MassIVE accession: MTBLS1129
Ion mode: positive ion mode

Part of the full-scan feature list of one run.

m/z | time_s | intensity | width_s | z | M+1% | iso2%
353.218 | 138 | 3.6e3 | 4 | - | - | -
277.103 | 138 | 2.5e3 | 3 | - | - | -
320.080 | 138 | 4.6e3 | 4 | - | - | -
375.187 | 139 | 5.1e3 | 2 | 1 | 20 | -
551.562 | 139 | 2.5e3 | 2 | - | - | -
346.223 | 140 | 1.1e4 | 2 | 1 | 17 | -
229.155 | 140 | 7.7e3 | 3 | - | - | -
276.181 | 140 | 4.1e3 | 2 | - | - | -
166.123 | 140 | 9.0e3 | 2 | 1 | 13 | -
373.001 | 140 | 6.6e3 | 2 | - | - | -
133.087 | 140 | 3.3e3 | 2 | - | - | -
258.130 | 140 | 3.1e3 | 40 | - | - | -
302.200 | 140 | 2.0e3 | 3 | - | - | -
389.990 | 140 | 2.0e3 | 2 | - | - | -
289.049 | 141 | 1.8e4 | 2 | - | - | -
159.092 | 141 | 1.4e4 | 2 | - | - | -
132.081 | 141 | 1.3e4 | 2 | - | - | -
115.054 | 141 | 1.3e4 | 2 | 1 | 14 | -
117.058 | 141 | 1.1e4 | 2 | - | - | -
130.064 | 141 | 8.9e3 | 2 | 1 | 14 | -
306.038 | 141 | 7.2e3 | 2 | - | - | -
142.065 | 141 | 6.4e3 | 2 | - | - | -
243.044 | 141 | 6.1e3 | 2 | - | - | -
188.318 | 141 | 5.5e3 | 1 | - | - | -
302.081 | 141 | 5.4e3 | 2 | - | - | -
622.327 | 141 | 4.7e3 | 2 | - | - | -
447.136 | 141 | 4.2e3 | 1 | - | - | -
160.075 | 141 | 3.2e3 | 2 | - | - | -
622.074 | 141 | 3.1e3 | 3 | 2 | 102 | -
273.071 | 141 | 3.0e3 | 1 | - | - | -
290.058 | 141 | 2.9e3 | 2 | - | - | -
391.009 | 141 | 2.9e3 | 2 | - | - | -
341.014 | 141 | 2.9e3 | 2 | - | - | -
193.520 | 141 | 2.8e3 | 2 | - | - | -
311.031 | 141 | 2.4e3 | 2 | - | - | -
375.036 | 141 | 2.1e3 | 2 | - | - | -
227.078 | 141 | 7.2e3 | 2 | - | - | -
590.315 | 141 | 3.2e3 | 3 | - | - | -
174.128 | 141 | 3.1e3 | 2 | - | - | -
254.138 | 141 | 2.8e3 | 2 | - | - | -
474.753 | 141 | 2.4e3 | 2 | - | - | -
485.746 | 141 | 2.2e3 | 2 | - | - | -
708.362 | 142 | 2.3e3 | 3 | 2 | 48 | -
378.639 | 142 | 4.2e3 | 2 | 2 | 51 | -
145.001 | 142 | 3.5e3 | 34 | - | - | -
241.995 | 142 | 2.3e3 | 3 | - | - | -
405.601 | 143 | 5.7e3 | 2 | 2 | 38 | -
367.654 | 143 | 3.4e3 | 2 | - | - | -
302.193 | 143 | 2.3e3 | 2 | - | - | -
397.614 | 143 | 2.2e3 | 2 | 1 | 36 | -
441.331 | 143 | 8.1e3 | 2 | 1 | 21 | -
475.254 | 143 | 7.1e3 | 2 | 2 | 52 | -
633.333 | 143 | 5.7e3 | 2 | 3 | 94 | -
658.837 | 143 | 2.3e3 | 3 | 2 | 59 | -
645.981 | 143 | 2.0e3 | 2 | 3 | 76 | -
239.969 | 143 | 8.0e3 | 4 | - | - | -
475.506 | 143 | 6.5e3 | 3 | - | - | -
221.169 | 143 | 6.0e3 | 2 | - | - | -
114.091 | 143 | 2.5e3 | 3 | - | - | -
484.990 | 143 | 2.4e3 | 2 | - | - | -
484.739 | 143 | 2.2e3 | 2 | 2 | 56 | -
376.173 | 143 | 2.1e3 | 3 | - | - | -
281.113 | 143 | 6.1e3 | 2 | - | - | -
475.502 | 143 | 5.0e3 | 3 | 2 | 35 | -
129.979 | 143 | 3.0e3 | 3 | - | - | -
218.977 | 143 | 2.7e3 | 2 | - | - | -
245.914 | 143 | 2.1e3 | 3 | - | - | -
272.936 | 144 | 7.8e3 | 2 | - | - | -
275.984 | 144 | 2.1e3 | 3 | - | - | -
509.606 | 144 | 2.1e3 | 2 | - | - | -
236.070 | 144 | 4.5e3 | 7 | - | - | -
316.052 | 144 | 2.8e3 | 23 | - | - | -
443.238 | 144 | 2.4e3 | 2 | 2 | 44 | -
692.043 | 144 | 2.1e3 | 3 | 3 | 121 | -
590.646 | 144 | 2.0e3 | 2 | 3 | 108 | -
507.515 | 144 | 2.0e3 | 3 | - | - | -
301.076 | 144 | 2.2e3 | 13 | - | - | -
276.181 | 145 | 2.8e3 | 2 | - | - | -
245.917 | 145 | 2.0e3 | 2 | - | - | -
271.916 | 145 | 3.4e3 | 5 | - | - | -
261.143 | 145 | 6.8e3 | 2 | - | - | -
236.992 | 145 | 2.7e3 | 4 | - | - | -
147.037 | 145 | 2.0e3 | 3 | - | - | -
718.306 | 146 | 6.0e3 | 2 | 1 | 35 | 13
70.013 | 146 | 6.0e3 | 130 | - | - | -
378.630 | 146 | 6.0e3 | 2 | 2 | 35 | -
384.770 | 146 | 4.0e3 | 2 | 2 | 48 | -
236.073 | 146 | 3.8e3 | 1 | - | - | -
241.999 | 146 | 2.9e3 | 6 | - | - | -
362.190 | 146 | 2.3e3 | 3 | - | - | -
283.175 | 146 | 1.7e4 | 2 | - | - | -
275.984 | 146 | 2.0e3 | 2 | - | - | -
286.189 | 147 | 6.5e3 | 3 | - | - | -
231.910 | 147 | 4.8e3 | 3 | - | - | -
686.316 | 147 | 2.8e3 | 3 | 1 | 38 | -
300.202 | 147 | 2.8e3 | 2 | - | - | -
255.010 | 147 | 2.1e3 | 9 | - | - | -
362.634 | 147 | 2.1e3 | 2 | 2 | 39 | -
282.903 | 147 | 3.6e3 | 3 | - | - | -
316.212 | 148 | 1.3e4 | 2 | 1 | 16 | -
236.070 | 148 | 3.9e3 | 4 | - | - | -
201.110 | 148 | 3.2e3 | 2 | - | - | -
257.979 | 148 | 1.1e4 | 15 | - | - | -
328.705 | 148 | 2.3e3 | 4 | 2 | 38 | -
139.018 | 148 | 1.4e4 | 207 | - | - | -
239.969 | 148 | 8.8e3 | 3 | - | - | -
492.173 | 148 | 5.5e3 | 2 | 1 | 24 | 36
218.977 | 148 | 2.7e3 | 4 | - | - | -
437.729 | 149 | 4.6e3 | 3 | 2 | 39 | -
216.086 | 149 | 2.0e3 | 3 | - | - | -
470.720 | 149 | 2.8e3 | 2 | - | - | -
364.222 | 149 | 2.1e3 | 2 | 2 | 39 | -
239.966 | 149 | 1.0e4 | 14 | 1 | 17 | -
301.119 | 149 | 7.3e3 | 4 | 1 | 15 | -
275.987 | 149 | 2.2e3 | 3 | - | - | -
282.903 | 149 | 3.4e3 | 2 | - | - | -
384.771 | 150 | 1.2e4 | 2 | 2 | 46 | -
272.933 | 150 | 8.7e3 | 6 | - | - | -
147.034 | 150 | 2.3e3 | 5 | - | - | -
768.538 | 150 | 2.1e3 | 2 | 1 | 38 | -
274.965 | 150 | 4.3e3 | 16 | - | - | -
174.021 | 150 | 4.0e3 | 1 | - | - | -
520.239 | 150 | 2.4e3 | 3 | 3 | 76 | -
268.656 | 150 | 1.4e4 | 3 | - | - | -
423.226 | 150 | 2.9e3 | 2 | - | - | -
222.147 | 150 | 2.8e3 | 2 | - | - | -
416.897 | 151 | 2.4e3 | 3 | 3 | 60 | -
448.838 | 151 | 1.1e4 | 1 | - | - | -
318.879 | 151 | 1.0e4 | 3 | - | - | -
188.919 | 151 | 9.8e3 | 1 | - | - | -
88.023 | 151 | 7.0e3 | 1 | - | - | -
231.908 | 151 | 6.0e3 | 51 | - | - | -
100.113 | 151 | 5.7e3 | 1 | - | - | -
120.082 | 151 | 5.2e3 | 1 | - | - | -
368.847 | 151 | 4.9e3 | 1 | - | - | -
458.861 | 151 | 4.5e3 | 3 | - | - | -
77.039 | 151 | 3.4e3 | 2 | - | - | -
361.870 | 151 | 2.6e3 | 3 | - | - | -
464.813 | 151 | 2.5e3 | 1 | - | - | -
317.059 | 151 | 2.5e3 | 2 | - | - | -
334.851 | 151 | 2.1e3 | 3 | - | - | -
149.953 | 151 | 2.0e3 | 1 | - | - | -
269.126 | 151 | 1.7e4 | 2 | - | - | -
188.069 | 151 | 4.0e3 | 3 | - | - | -
271.916 | 151 | 3.7e3 | 3 | - | - | -
218.974 | 151 | 2.9e3 | 20 | - | - | -
585.375 | 152 | 1.2e4 | 2 | 1 | 30 | 6
293.191 | 152 | 3.6e3 | 2 | 2 | 37 | -
129.979 | 152 | 3.4e3 | 6 | - | - | -
362.756 | 152 | 2.1e3 | 2 | 2 | 56 | -
282.907 | 153 | 3.7e3 | 5 | - | - | -
344.227 | 153 | 1.5e4 | 2 | 1 | 13 | -
130.158 | 153 | 4.4e3 | 7 | - | - | -
365.157 | 153 | 2.7e3 | 3 | 1 | 36 | -
230.889 | 154 | 2.9e3 | 166 | - | - | -
328.208 | 154 | 2.3e3 | 2 | - | - | -
279.133 | 154 | 7.6e3 | 1 | - | - | -
147.090 | 154 | 5.4e3 | 3 | 1 | 13 | -
219.899 | 154 | 2.1e3 | 7 | - | - | -
146.029 | 155 | 2.3e3 | 137 | - | - | -
358.198 | 155 | 3.6e3 | 2 | - | - | -
257.975 | 156 | 1.0e4 | 4 | - | - | -
271.916 | 156 | 4.2e3 | 14 | - | - | -
301.075 | 156 | 2.4e3 | 22 | - | - | -
718.787 | 156 | 2.5e3 | 3 | - | - | -
719.218 | 156 | 2.3e3 | 2 | - | - | -
629.316 | 156 | 2.0e3 | 2 | - | - | -
719.073 | 156 | 2.8e3 | 3 | - | - | -
718.932 | 156 | 2.6e3 | 2 | - | - | -
249.918 | 156 | 2.2e3 | 10 | - | - | -
660.916 | 156 | 9.6e3 | 3 | - | - | -
679.212 | 156 | 8.5e3 | 2 | - | - | -
792.076 | 156 | 7.3e3 | 3 | - | - | -
678.926 | 156 | 6.3e3 | 3 | - | - | -
994.107 | 156 | 6.0e3 | 2 | - | - | -
771.066 | 156 | 5.3e3 | 3 | - | - | -
621.070 | 156 | 5.1e3 | 2 | - | - | -
791.908 | 156 | 5.1e3 | 3 | 3 | 151 | -
578.304 | 156 | 4.9e3 | 2 | - | - | -
578.429 | 156 | 4.0e3 | 2 | - | - | -
924.677 | 156 | 3.9e3 | 2 | - | - | -
594.309 | 156 | 3.8e3 | 2 | - | - | -
578.176 | 156 | 3.6e3 | 2 | 2 | 44 | -
924.877 | 156 | 3.6e3 | 2 | - | - | -
660.489 | 156 | 3.3e3 | 3 | - | - | -
236.999 | 156 | 3.1e3 | 2 | - | - | -
715.645 | 156 | 2.8e3 | 2 | - | - | -
456.234 | 156 | 2.8e3 | 2 | 2 | 50 | -
950.486 | 156 | 2.7e3 | 3 | - | - | -
578.556 | 156 | 2.6e3 | 3 | - | - | -
594.561 | 156 | 2.4e3 | 3 | - | - | -
831.747 | 156 | 2.4e3 | 2 | 3 | 95 | -
831.913 | 156 | 2.2e3 | 3 | - | - | -
733.228 | 156 | 2.1e3 | 3 | - | - | -
838.410 | 156 | 2.1e3 | 3 | 3 | 128 | -
621.948 | 156 | 2.1e3 | 3 | - | - | -
621.447 | 157 | 1.5e4 | 2 | - | - | -
621.319 | 157 | 1.4e4 | 3 | - | - | -
993.504 | 157 | 1.3e4 | 2 | 1 | 12 | -
993.704 | 157 | 1.3e4 | 2 | - | - | -
621.572 | 157 | 1.2e4 | 2 | - | - | -
709.649 | 157 | 1.2e4 | 2 | 1 | 46 | -
621.195 | 157 | 1.1e4 | 2 | 2 | 64 | -
710.505 | 157 | 1.0e4 | 2 | - | - | -
660.773 | 157 | 1.0e4 | 2 | - | - | -
827.754 | 157 | 9.7e3 | 3 | - | - | -
828.756 | 157 | 9.4e3 | 2 | - | - | -
993.905 | 157 | 9.4e3 | 2 | - | - | -
993.304 | 157 | 9.0e3 | 3 | 1 | 34 | -
679.070 | 157 | 8.5e3 | 3 | - | - | -
770.733 | 157 | 8.4e3 | 2 | - | - | -
834.410 | 157 | 7.6e3 | 2 | 3 | 78 | -
770.567 | 157 | 7.3e3 | 2 | 3 | 100 | -
660.628 | 157 | 7.2e3 | 3 | - | - | -
834.243 | 157 | 6.5e3 | 2 | 3 | 114 | -
661.059 | 157 | 6.0e3 | 2 | - | - | -
792.409 | 157 | 5.2e3 | 2 | - | - | -
679.354 | 157 | 5.1e3 | 3 | - | - | -
715.357 | 157 | 3.8e3 | 3 | - | - | -
594.435 | 157 | 3.8e3 | 2 | - | - | -
993.105 | 157 | 3.8e3 | 3 | - | - | -
679.498 | 157 | 3.8e3 | 2 | - | - | -
661.201 | 157 | 3.7e3 | 3 | - | - | -
715.500 | 157 | 3.7e3 | 3 | - | - | -
621.822 | 157 | 3.7e3 | 2 | - | - | -
950.287 | 157 | 3.1e3 | 2 | - | - | -
670.923 | 157 | 3.0e3 | 2 | - | - | -
924.479 | 157 | 2.8e3 | 2 | - | - | -
791.742 | 157 | 2.7e3 | 2 | 1 | 58 | -
770.405 | 157 | 2.6e3 | 2 | 1 | 59 | -
594.185 | 157 | 2.6e3 | 2 | 2 | 68 | -
678.783 | 157 | 2.5e3 | 3 | 1 | 34 | -
715.211 | 157 | 2.5e3 | 2 | - | - | -
661.344 | 157 | 2.4e3 | 3 | - | - | -
695.216 | 157 | 2.3e3 | 2 | - | - | -
671.066 | 157 | 2.3e3 | 3 | - | - | -
950.096 | 157 | 2.2e3 | 3 | - | - | -
834.074 | 157 | 2.2e3 | 3 | - | - | -
733.092 | 157 | 2.2e3 | 3 | - | - | -
733.378 | 157 | 2.1e3 | 1 | - | - | -
695.070 | 157 | 2.1e3 | 3 | - | - | -
950.692 | 157 | 2.1e3 | 2 | - | - | -
679.638 | 157 | 2.1e3 | 2 | - | - | -
670.778 | 157 | 2.0e3 | 2 | 1 | 39 | -
831.760 | 157 | 2.0e3 | 3 | 3 | 118 | -
652.804 | 157 | 6.1e3 | 2 | 2 | 52 | -
229.133 | 157 | 6.0e3 | 2 | 1 | 23 | -
653.305 | 157 | 4.1e3 | 3 | 2 | 41 | -
782.571 | 157 | 2.7e3 | 3 | - | - | -
694.927 | 157 | 2.5e3 | 3 | - | - | -
670.917 | 157 | 2.2e3 | 2 | - | - | -
715.790 | 157 | 2.0e3 | 3 | - | - | -
195.962 | 157 | 2.4e3 | 49 | - | - | -
177.138 | 158 | 3.6e3 | 5 | - | - | -
574.493 | 158 | 2.3e3 | 2 | - | - | -
456.846 | 158 | 2.0e3 | 3 | - | - | -
574.696 | 158 | 2.4e3 | 2 | - | - | -
320.125 | 159 | 5.7e3 | 3 | 1 | 19 | -
285.203 | 159 | 2.6e3 | 2 | - | - | -
790.241 | 159 | 2.6e3 | 3 | - | - | -
677.351 | 159 | 2.4e3 | 3 | - | - | -
677.782 | 159 | 2.3e3 | 2 | - | - | -
124.041 | 159 | 2.2e3 | 29 | - | - | -
790.075 | 159 | 2.1e3 | 2 | 3 | 85 | -
677.496 | 159 | 2.9e3 | 3 | - | - | -
677.642 | 159 | 2.6e3 | 3 | - | - | -
245.914 | 159 | 2.2e3 | 3 | - | - | -
362.238 | 160 | 3.1e3 | 3 | - | - | -
446.202 | 160 | 2.6e3 | 2 | - | - | -
371.224 | 160 | 8.3e3 | 2 | 1 | 17 | -
593.906 | 160 | 4.4e3 | 3 | - | - | -
593.706 | 160 | 3.0e3 | 2 | 1 | 20 | -
409.181 | 160 | 2.2e3 | 2 | - | - | -
316.141 | 160 | 9.5e3 | 2 | 1 | 14 | 31
593.911 | 160 | 4.3e3 | 2 | - | - | -
594.110 | 160 | 4.0e3 | 2 | - | - | -
742.132 | 160 | 2.2e3 | 2 | - | - | -
89.509 | 160 | 2.1e3 | 3 | - | - | -
888.786 | 161 | 4.2e3 | 2 | 3 | 113 | -
599.394 | 161 | 4.0e3 | 3 | 1 | 33 | -
676.580 | 161 | 2.9e3 | 3 | 2 | 48 | -
676.326 | 161 | 2.8e3 | 2 | 2 | 83 | -
706.225 | 161 | 2.2e3 | 3 | - | - | -
667.091 | 161 | 1.7e4 | 2 | 2 | 40 | -
666.842 | 161 | 1.2e4 | 2 | 2 | 110 | -
699.355 | 161 | 3.0e3 | 2 | 2 | 67 | -
706.083 | 161 | 2.7e3 | 2 | - | - | -
242.002 | 161 | 2.5e3 | 3 | - | - | -
618.076 | 161 | 2.0e3 | 2 | - | - | -
336.193 | 161 | 4.4e3 | 2 | 1 | 22 | -
387.156 | 161 | 4.0e3 | 3 | - | - | -
274.965 | 161 | 3.9e3 | 5 | - | - | -
377.147 | 161 | 2.6e3 | 2 | - | - | -
272.183 | 161 | 9.8e3 | 3 | - | - | -
275.987 | 161 | 2.0e3 | 6 | - | - | -
215.125 | 162 | 1.7e4 | 5 | - | - | -
617.361 | 162 | 1.4e4 | 2 | 1 | 27 | -
328.160 | 162 | 3.8e3 | 2 | 2 | 38 | -
543.614 | 162 | 3.8e3 | 2 | 3 | 89 | -
245.917 | 162 | 2.2e3 | 3 | - | - | -
147.091 | 162 | 1.6e4 | 4 | - | - | -
777.882 | 162 | 1.3e4 | 2 | 2 | 49 | -
246.170 | 162 | 5.9e3 | 2 | - | - | -
330.203 | 162 | 4.9e3 | 3 | - | - | -
282.907 | 162 | 3.8e3 | 3 | - | - | -
830.200 | 162 | 3.2e3 | 2 | - | - | -
207.124 | 162 | 2.6e3 | 2 | - | - | -
266.140 | 162 | 2.4e3 | 3 | - | - | -
319.165 | 162 | 2.2e3 | 3 | - | - | -
758.973 | 163 | 1.6e4 | 3 | 1 | 5 | -
758.774 | 163 | 1.4e4 | 2 | 1 | 14 | -
759.172 | 163 | 1.2e4 | 2 | - | - | -
948.461 | 163 | 1.0e4 | 2 | 1 | 12 | -
759.373 | 163 | 8.6e3 | 2 | - | - | -
948.210 | 163 | 8.5e3 | 2 | 2 | 91 | -
777.633 | 163 | 8.2e3 | 2 | 2 | 121 | -
758.571 | 163 | 5.7e3 | 2 | 1 | 68 | -
948.961 | 163 | 5.5e3 | 2 | - | - | -
947.957 | 163 | 3.9e3 | 2 | - | - | -
766.562 | 163 | 3.1e3 | 2 | - | - | -
766.761 | 163 | 2.8e3 | 2 | - | - | -
830.600 | 163 | 2.7e3 | 3 | - | - | -
830.194 | 163 | 2.6e3 | 3 | 1 | 26 | -
787.361 | 163 | 2.5e3 | 2 | 2 | 60 | -
957.947 | 163 | 2.2e3 | 2 | - | - | -
957.697 | 163 | 2.2e3 | 2 | 2 | 107 | -
587.319 | 163 | 2.4e3 | 3 | 2 | 51 | -
190.123 | 163 | 2.0e3 | 2 | - | - | -
749.373 | 163 | 2.0e3 | 2 | 2 | 48 | -
498.257 | 164 | 2.1e3 | 2 | - | - | -
257.979 | 165 | 9.8e3 | 74 | - | - | -
176.554 | 165 | 3.6e3 | 316 | - | - | -
403.208 | 165 | 2.0e3 | 3 | 2 | 54 | -
478.238 | 165 | 3.6e3 | 3 | 2 | 67 | -
478.487 | 165 | 3.5e3 | 2 | 2 | 32 | -
437.235 | 165 | 1.7e4 | 2 | 1 | 17 | -
415.253 | 165 | 5.0e3 | 2 | 1 | 18 | -
538.782 | 166 | 4.9e3 | 2 | 2 | 38 | -
538.529 | 166 | 3.6e3 | 3 | 2 | 84 | -
263.138 | 166 | 2.5e3 | 2 | - | - | -
300.198 | 166 | 1.2e4 | 3 | 2 | 34 | -
583.812 | 166 | 4.3e3 | 2 | 2 | 58 | -
89.507 | 166 | 2.6e3 | 73 | - | - | -
167.549 | 166 | 3.4e3 | 65 | - | - | -
360.237 | 166 | 3.3e3 | 3 | 1 | 24 | -
527.959 | 167 | 4.2e3 | 3 | 3 | 76 | -
248.223 | 167 | 8.9e3 | 2 | 1 | 12 | -
479.724 | 167 | 2.1e3 | 2 | 2 | 54 | -
441.787 | 167 | 5.6e3 | 2 | 2 | 57 | -
882.570 | 167 | 2.5e3 | 3 | 1 | 56 | -
882.559 | 168 | 2.4e3 | 3 | 1 | 58 | -
255.010 | 168 | 2.0e3 | 3 | - | - | -
609.294 | 168 | 6.4e3 | 2 | 1 | 38 | 12
498.946 | 168 | 6.0e3 | 2 | 3 | 75 | -
555.363 | 168 | 3.7e3 | 2 | 1 | 36 | -
747.915 | 168 | 2.4e3 | 2 | 2 | 75 | -
240.965 | 168 | 2.0e3 | 14 | - | - | -
305.151 | 169 | 6.1e3 | 2 | 2 | 39 | -
505.721 | 169 | 2.8e3 | 2 | 2 | 52 | -
472.268 | 169 | 3.6e3 | 2 | 2 | 66 | -
186.036 | 169 | 3.3e3 | 59 | - | - | -
537.238 | 170 | 2.1e3 | 2 | 2 | 63 | -
482.262 | 170 | 2.2e3 | 2 | - | - | -
459.276 | 171 | 2.3e3 | 3 | - | - | -
257.161 | 171 | 1.3e4 | 2 | - | - | -
86.096 | 171 | 2.0e3 | 3 | - | - | -
169.046 | 172 | 7.4e3 | 85 | - | - | -
565.604 | 172 | 6.2e3 | 2 | 3 | 100 | -
469.500 | 172 | 3.2e3 | 3 | - | - | -
469.750 | 173 | 3.5e3 | 3 | - | - | -
416.226 | 173 | 2.4e3 | 3 | 1 | 24 | -
520.802 | 173 | 8.0e3 | 2 | 2 | 54 | -
517.314 | 173 | 2.8e3 | 3 | - | - | -
271.916 | 174 | 3.4e3 | 5 | - | - | -
475.324 | 174 | 2.6e3 | 2 | - | - | -
125.037 | 174 | 2.1e3 | 19 | - | - | -
460.252 | 174 | 2.0e3 | 3 | 1 | 36 | -
598.573 | 174 | 2.1e3 | 2 | 2 | 51 | -
520.332 | 174 | 1.4e4 | 2 | - | - | -
525.287 | 174 | 5.7e3 | 2 | 1 | 27 | -
229.056 | 175 | 9.8e3 | 1 | - | - | -
274.965 | 175 | 3.9e3 | 13 | - | - | -
282.907 | 175 | 3.9e3 | 7 | - | - | -
228.059 | 175 | 3.4e3 | 2 | - | - | -
572.811 | 176 | 2.9e3 | 2 | 2 | 75 | -
394.859 | 176 | 2.0e3 | 20 | - | - | -
394.861 | 176 | 2.4e3 | 3 | - | - | -
231.907 | 176 | 5.3e3 | 2 | - | - | -
515.953 | 177 | 2.8e3 | 3 | 3 | 80 | -
260.922 | 178 | 2.3e3 | 3 | - | - | -
564.358 | 178 | 9.6e3 | 2 | 1 | 23 | -
569.310 | 178 | 3.7e3 | 2 | 1 | 31 | -
276.126 | 179 | 2.7e3 | 2 | - | - | -
437.251 | 179 | 3.4e3 | 3 | - | - | -
236.999 | 179 | 2.9e3 | 10 | - | - | -
459.227 | 179 | 2.2e3 | 3 | 2 | 61 | -
374.229 | 179 | 2.2e3 | 2 | - | - | -
241.995 | 180 | 2.6e3 | 5 | - | - | -
459.479 | 180 | 2.5e3 | 2 | - | - | -
249.918 | 180 | 2.2e3 | 17 | - | - | -
